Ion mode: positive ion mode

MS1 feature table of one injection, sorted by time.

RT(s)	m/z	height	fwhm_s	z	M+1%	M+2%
873	338.355	1.5e1	5	-	-	-
874	467.279	3.9e1	23	-	-	-
874	579.217	6.1e0	4	-	-	-
874	224.998	1.1e1	5	-	-	-
874	244.892	9.1e0	3	-	-	-
875	292.612	8.1e0	6	-	-	-
875	540.552	8.4e0	4	-	-	-
875	433.238	8.1e0	5	-	-	-
876	505.266	4.1e1	3	-	-	-
876	271.103	2.4e1	4	-	-	-
876	165.990	2.4e1	16	-	-	-
876	508.278	9.0e0	6	-	-	-
876	646.636	8.1e0	6	-	-	-
876	113.519	5.3e0	4	-	-	-
876	337.274	1.3e1	8	-	-	-
876	125.967	9.7e0	3	-	-	-
876	620.623	9.1e0	5	-	-	-
876	315.282	6.1e0	2	-	-	-
876	661.615	5.1e0	3	-	-	-
877	142.993	2.1e1	3	-	-	-
877	643.139	6.1e0	3	-	-	-
877	178.992	1.2e1	5	-	-	-
877	100.958	7.7e0	5	-	-	-
878	186.989	4.4e1	4	-	-	-
878	115.967	3.1e1	12	-	-	-
878	286.908	2.1e1	9	-	-	-
878	144.985	1.5e1	7	-	-	-
878	388.646	1.5e1	4	-	-	-
878	540.445	9.6e0	4	-	-	-
878	285.915	9.1e0	5	-	-	-
878	492.473	6.1e0	3	-	-	-
879	448.263	4.1e1	8	-	-	-
879	738.382	1.9e1	5	-	-	-
879	110.976	5.6e0	3	-	-	-
879	466.265	3.9e1	4	-	-	-
879	520.503	1.0e1	7	-	-	-
880	388.138	2.3e1	4	-	-	-
880	389.143	1.5e1	6	-	-	-
880	536.186	1.4e1	5	-	-	-
880	668.354	1.4e1	4	-	-	-
880	689.145	8.1e0	3	-	-	-
880	389.809	5.3e0	4	-	-	-
880	507.284	2.9e1	4	-	-	-
880	290.613	1.9e1	6	-	-	-
880	125.965	1.4e1	3	-	-	-
880	154.971	1.3e1	9	-	-	-
881	724.377	1.3e1	3	-	-	-
881	388.653	1.2e1	3	-	-	-
881	602.559	9.1e0	4	-	-	-
881	618.604	9.1e0	3	-	-	-
881	731.461	8.1e0	5	-	-	-
882	158.966	2.0e1	4	-	-	-
882	485.294	1.8e1	5	-	-	-
882	542.218	1.4e1	8	-	-	-
882	564.555	1.3e1	4	-	-	-
882	270.101	4.2e1	10	-	-	-
882	102.129	1.8e1	4	-	-	-
882	246.882	9.1e0	5	-	-	-
882	287.904	5.7e0	3	-	-	-
883	282.919	1.2e1	4	-	-	-
883	616.564	7.1e0	7	-	-	-
883	511.222	5.1e0	4	-	-	-
883	112.523	2.7e1	5	-	-	-
883	520.488	2.1e1	4	-	-	-
883	540.206	1.7e1	7	-	-	-
883	183.968	1.3e1	14	-	-	-
883	486.305	1.1e1	5	-	-	-
883	576.554	1.0e1	5	-	-	-
884	554.574	9.1e0	4	-	-	-
884	630.593	6.1e0	5	-	-	-
884	483.282	1.9e1	6	-	-	-
884	540.445	1.3e1	6	-	-	-
884	101.010	1.2e1	10	-	-	-
884	480.449	7.1e0	5	-	-	-
885	291.617	1.6e1	4	-	-	-
885	113.970	1.5e1	6	-	-	-
885	522.507	1.1e1	4	-	-	-
885	524.520	8.1e0	5	-	-	-
885	541.197	4.0e1	6	-	-	-
886	110.019	2.9e1	28	-	-	-
886	508.281	1.1e1	6	-	-	-
886	686.118	9.1e0	4	-	-	-
886	497.481	7.1e0	4	-	-	-
886	448.251	2.4e1	4	-	-	-
886	687.129	1.4e1	4	-	-	-
886	536.190	1.2e1	4	-	-	-
886	312.270	1.1e1	5	-	-	-
886	246.894	9.1e0	4	-	-	-
887	245.883	3.4e1	8	-	-	-
887	542.208	1.4e1	4	-	-	-
887	537.200	1.4e1	4	-	-	-
887	496.466	1.1e1	5	-	-	-
887	344.012	5.8e0	5	-	-	-
887	607.622	7.1e0	5	-	-	-
888	271.102	1.7e1	4	-	-	-
888	639.141	1.5e1	7	-	-	-
888	607.597	7.1e0	5	-	-	-
889	314.283	2.8e1	7	-	-	-
889	521.500	6.1e0	5	-	-	-
889	102.510	5.1e0	4	-	-	-
889	337.287	1.3e1	5	-	-	-
889	111.976	8.1e0	3	-	-	-
889	486.298	5.1e0	5	-	-	-
890	541.206	4.7e1	2	-	-	-
890	156.990	1.7e1	3	-	-	-
890	270.603	9.1e0	4	-	-	-
890	241.891	3.8e1	15	-	-	-
890	466.265	2.3e1	5	-	-	-
890	578.572	2.0e1	6	-	-	-
890	114.018	1.2e1	9	-	-	-
891	485.284	2.1e1	6	-	-	-
891	113.965	1.9e1	12	-	-	-
891	265.260	1.8e1	6	-	-	-
891	543.208	1.3e1	6	-	-	-
891	448.266	2.3e1	6	-	-	-
891	313.911	1.5e1	6	-	-	-
891	354.932	1.1e1	6	-	-	-
891	546.512	1.1e1	3	-	-	-
892	548.523	1.2e1	6	-	-	-
892	304.981	1.1e1	4	-	-	-
892	494.812	1.2e1	6	-	-	-
893	507.269	3.8e1	7	-	-	-
893	115.967	3.2e1	8	-	-	-
893	505.250	2.8e1	5	-	-	-
893	554.569	1.8e1	4	-	-	-
893	270.099	1.6e1	4	-	-	-
893	610.642	8.2e0	9	-	-	-
893	538.212	8.1e0	5	-	-	-
894	494.485	1.6e1	6	-	-	-
894	338.345	1.5e1	4	-	-	-
894	183.966	1.6e1	6	-	-	-
894	584.508	1.0e1	6	-	-	-
894	560.519	9.1e0	5	-	-	-
895	304.975	1.1e1	4	-	-	-
895	550.541	1.5e1	6	-	-	-
896	241.887	3.4e1	3	1	26	-
896	113.968	2.0e1	5	-	-	-
896	117.962	1.7e1	4	-	-	-
896	618.595	1.2e1	4	-	-	-
896	715.181	1.2e1	4	-	-	-
896	102.089	7.1e0	5	-	-	-
896	467.287	2.8e1	8	-	-	-
896	138.981	2.3e1	5	-	-	-
896	313.912	2.0e1	5	-	-	-
896	687.141	1.3e1	5	-	-	-
896	604.578	8.1e0	5	-	-	-
897	453.781	1.9e1	4	-	-	-
897	102.129	1.6e1	11	-	-	-
897	536.522	1.6e1	6	-	-	-
897	562.558	1.2e1	6	-	-	-
897	495.482	6.1e0	3	-	-	-
897	524.518	1.7e1	6	-	-	-
898	602.582	1.0e1	4	-	-	-
898	109.521	7.1e0	2	-	-	-
898	567.567	7.1e0	3	-	-	-
898	543.193	1.7e1	10	-	-	-
898	552.554	1.5e1	5	-	-	-
898	637.338	1.4e1	4	-	-	-
899	145.960	4.2e1	10	-	-	-
899	580.218	2.0e1	7	-	-	-
899	606.607	1.6e1	2	-	-	-
899	454.418	1.2e1	5	-	-	-
899	339.176	4.7e1	5	-	-	-
899	354.342	3.8e1	6	-	-	-
899	244.895	1.7e1	9	-	-	-
899	125.977	1.4e1	4	-	-	-
899	124.964	1.1e1	8	-	-	-
899	596.632	7.1e0	4	-	-	-
900	538.548	1.9e1	5	-	-	-
900	185.990	9.1e0	4	-	-	-
900	453.800	2.6e1	5	-	-	-
900	484.498	9.5e0	4	-	-	-
901	507.270	4.8e1	4	-	-	-
901	482.476	1.8e1	9	-	-	-
901	468.471	1.3e1	4	-	-	-
901	287.903	1.2e1	6	-	-	-
901	314.914	9.1e0	5	-	-	-
902	286.909	2.9e1	8	-	-	-
902	146.981	2.3e1	7	-	-	-
902	153.958	9.1e0	5	-	-	-
902	626.203	5.5e0	5	-	-	-
902	178.993	1.5e1	9	-	-	-
902	593.585	9.1e0	4	-	-	-
903	224.995	1.9e1	5	-	-	-
903	465.259	1.6e1	6	-	-	-
903	449.284	1.4e1	7	-	-	-
903	611.628	5.1e0	5	-	-	-
903	522.516	2.2e1	5	-	-	-
903	256.917	2.1e1	4	-	-	-
903	638.651	1.5e1	4	-	-	-
903	242.887	1.1e1	5	-	-	-
904	113.966	3.4e1	12	-	-	-
904	548.510	2.2e1	4	-	-	-
904	478.442	9.1e0	3	-	-	-
904	103.961	1.6e1	6	-	-	-
904	524.534	1.6e1	4	-	-	-
904	102.131	1.3e1	5	-	-	-
904	240.890	9.1e0	9	-	-	-
904	554.434	9.1e0	7	-	-	-
904	685.161	6.1e0	4	-	-	-
905	111.280	1.4e1	9	-	-	-
905	716.231	9.1e0	8	-	-	-
905	110.525	9.1e0	5	-	-	-
905	569.597	7.1e0	5	-	-	-
905	612.562	5.1e0	4	-	-	-
905	138.983	3.7e1	5	-	-	-
905	541.212	2.9e1	8	-	-	-
905	519.509	7.1e0	4	-	-	-
906	117.966	2.5e1	6	-	-	-
906	543.213	1.7e1	6	-	-	-
906	101.012	3.7e1	33	-	-	-
906	146.984	2.5e1	8	-	-	-
906	291.274	2.1e1	6	-	-	-
906	183.971	2.1e1	4	-	-	-
906	554.573	1.8e1	7	-	-	-
906	154.969	1.6e1	10	-	-	-
906	188.979	1.3e1	9	-	-	-
906	621.626	1.0e1	4	-	-	-
906	572.519	1.0e1	4	-	-	-
906	102.094	7.1e0	6	-	-	-
906	172.994	7.1e0	6	-	-	-
907	286.912	2.8e1	7	-	-	-
907	610.654	1.6e1	4	-	-	-
907	622.636	1.4e1	4	-	-	-
907	109.522	1.3e1	10	-	-	-
907	101.969	1.2e1	6	-	-	-
907	110.522	1.1e1	10	-	-	-
907	646.617	1.0e1	4	-	-	-
907	145.961	4.6e1	3	-	-	-
907	113.518	2.0e1	8	-	-	-
907	530.476	1.4e1	3	-	-	-
907	708.718	4.1e0	3	-	-	-
908	117.961	2.1e1	6	-	-	-
908	112.120	1.1e1	4	-	-	-
908	562.537	2.1e1	5	-	-	-
908	467.286	1.8e1	4	-	-	-
908	282.918	1.5e1	5	-	-	-
908	616.597	1.1e1	3	-	-	-
909	101.509	4.4e1	46	-	-	-
909	156.992	2.3e1	4	-	-	-
909	522.512	2.1e1	4	-	-	-
909	112.126	8.1e0	6	-	-	-
909	242.897	7.1e0	3	-	-	-
909	666.636	6.1e0	4	-	-	-
909	453.796	3.5e1	4	-	-	-
909	520.492	1.9e1	12	-	-	-
909	508.281	1.8e1	4	-	-	-
909	178.995	1.6e1	9	-	-	-
909	247.883	1.2e1	8	-	-	-
910	103.958	2.0e1	8	-	-	-
910	672.629	9.1e0	4	-	-	-
910	142.992	4.4e1	15	-	-	-
910	167.990	1.9e1	4	-	-	-
910	100.960	1.8e1	4	-	-	-
910	302.984	1.4e1	6	-	-	-
910	354.941	1.3e1	4	-	-	-
910	558.505	1.0e1	6	-	-	-
910	638.640	6.1e0	5	-	-	-
911	145.957	4.2e1	5	-	-	-
911	622.630	1.5e1	4	-	-	-
911	451.799	1.0e1	9	-	-	-
911	178.989	1.8e1	7	-	-	-
911	285.910	1.1e1	8	-	-	-
911	157.086	8.1e0	8	-	-	-
911	109.024	5.8e0	10	-	-	-
912	508.484	2.4e1	7	-	-	-
912	564.558	2.3e1	8	-	-	-
912	156.998	2.3e1	4	-	-	-
912	158.967	2.3e1	8	-	-	-
912	300.903	1.1e1	5	-	-	-
912	114.017	3.3e1	24	-	-	-
912	538.548	3.3e1	8	-	-	-
912	580.586	2.0e1	5	-	-	-
912	111.282	1.5e1	7	-	-	-
912	125.970	1.5e1	7	-	-	-
912	568.583	1.3e1	4	-	-	-
912	182.194	8.4e0	6	-	-	-
913	113.968	4.6e1	29	-	-	-
913	541.205	3.0e1	4	-	-	-
913	558.496	1.9e1	3	-	-	-
913	576.548	1.9e1	7	-	-	-
913	553.557	1.2e1	4	-	-	-
913	109.520	2.1e1	4	-	-	-
913	482.481	2.0e1	6	-	-	-
913	660.637	1.3e1	3	-	-	-
913	634.626	1.2e1	5	-	-	-
914	453.789	4.1e1	3	-	-	-
914	244.893	2.2e1	5	-	-	-
914	449.262	1.4e1	3	-	-	-
914	187.982	1.2e1	5	-	-	-
914	124.091	6.1e0	5	-	-	-
914	510.510	2.2e1	3	-	-	-
914	101.969	1.6e1	5	-	-	-
914	102.508	1.4e1	10	-	-	-
914	112.975	1.1e1	4	-	-	-
914	105.954	8.1e0	3	-	-	-
914	111.320	7.1e0	4	-	-	-
915	138.983	3.4e1	5	-	-	-
915	522.514	2.4e1	8	-	-	-
915	715.203	1.4e1	3	-	-	-
915	635.633	1.4e1	4	-	-	-
915	468.455	9.6e0	5	-	-	-
915	482.836	6.4e0	4	-	-	-
915	182.002	6.1e0	6	-	-	-
915	548.519	2.7e1	8	-	-	-
915	140.963	2.1e1	4	-	-	-
915	544.499	1.2e1	3	-	-	-
915	464.430	5.9e0	5	-	-	-
916	505.263	1.2e1	2	-	-	-
916	539.523	1.0e1	3	-	-	-
916	637.623	1.0e1	6	-	-	-
916	574.535	1.8e1	5	-	-	-
916	354.943	1.8e1	9	-	-	-
917	313.916	2.7e1	6	-	-	-
917	548.531	2.3e1	5	-	-	-
917	149.026	1.2e1	3	-	-	-
918	178.991	1.9e1	6	-	-	-
918	156.991	1.8e1	7	-	-	-
918	113.522	1.5e1	8	-	-	-
918	124.968	1.3e1	10	-	-	-
918	165.995	4.5e1	8	-	-	-
918	241.886	3.4e1	8	-	-	-
918	541.223	2.3e1	6	-	-	-
918	620.629	2.3e1	3	-	-	-
918	224.993	2.1e1	7	-	-	-
919	102.133	1.8e1	5	-	-	-
919	577.570	9.1e0	4	-	-	-
919	112.421	7.1e0	5	-	-	-
919	145.959	4.2e1	16	-	-	-
919	602.565	3.0e1	7	-	-	-
919	158.970	2.7e1	7	-	-	-
919	563.523	1.8e1	5	-	-	-
919	111.688	1.1e1	4	-	-	-
920	622.643	2.3e1	9	-	-	-
920	285.912	1.3e1	6	-	-	-
920	109.524	1.2e1	8	-	-	-
920	536.525	3.5e1	6	-	-	-
920	286.907	3.5e1	5	-	-	-
920	538.533	2.6e1	7	-	-	-
920	111.915	1.1e1	4	-	-	-
920	541.556	1.0e1	5	-	-	-
920	111.856	9.1e0	5	-	-	-
921	313.277	3.6e1	6	-	-	-
921	117.964	2.5e1	13	-	-	-
921	493.480	8.2e0	4	-	-	-
922	498.497	1.4e1	6	-	-	-
922	528.556	1.2e1	4	-	-	-
922	111.281	1.1e1	6	-	-	-
922	512.517	1.6e1	6	-	-	-
923	562.531	2.6e1	4	-	-	-
923	620.623	2.4e1	9	-	-	-
923	482.484	2.0e1	5	-	-	-
923	183.963	1.8e1	5	-	-	-
923	470.490	1.0e1	4	-	-	-
923	169.986	7.1e0	5	-	-	-
924	507.271	3.4e1	4	-	-	-
924	564.548	3.3e1	7	-	-	-
924	100.959	2.2e1	5	-	-	-
924	112.083	1.7e1	5	-	-	-
924	509.477	1.3e1	5	-	-	-
924	105.957	1.0e1	5	-	-	-
924	245.883	4.7e1	2	-	-	-
924	560.513	1.9e1	6	-	-	-
924	100.962	1.8e1	6	-	-	-
924	591.566	1.5e1	4	-	-	-
924	153.968	1.2e1	5	-	-	-
924	274.908	1.2e1	5	-	-	-
924	337.278	1.1e1	8	-	-	-
924	664.699	8.1e0	5	-	-	-
925	522.503	2.5e1	11	-	-	-
925	520.490	1.6e1	4	-	-	-
925	124.968	1.6e1	5	-	-	-
925	484.502	1.4e1	3	-	-	-
925	241.886	3.1e1	4	-	-	-
925	636.636	1.8e1	6	-	-	-
925	101.968	1.4e1	7	-	-	-
925	422.392	1.2e1	4	-	-	-
925	383.271	9.1e0	4	-	-	-
925	486.518	7.3e0	5	-	-	-
925	391.275	7.1e0	4	-	-	-
926	526.544	2.4e1	10	-	-	-
926	539.535	1.8e1	9	-	-	-
926	480.444	1.6e1	4	-	-	-
926	163.991	1.3e1	9	-	-	-
926	547.503	1.0e1	5	-	-	-
926	596.618	2.5e1	10	-	-	-
926	103.959	2.0e1	42	-	-	-
926	927.246	1.7e1	5	-	-	-
926	715.210	1.5e1	3	-	-	-
926	356.827	1.5e1	3	-	-	-
926	611.637	9.2e0	4	-	-	-
926	575.532	8.6e0	6	-	-	-
927	552.549	2.7e1	5	-	-	-
927	538.546	2.7e1	4	-	-	-
927	114.019	2.6e1	8	-	-	-
927	137.968	1.6e1	7	-	-	-
927	675.681	8.1e0	4	-	-	-
927	146.984	3.1e1	18	-	-	-
927	341.915	1.6e1	8	-	-	-
927	110.919	1.5e1	4	-	-	-
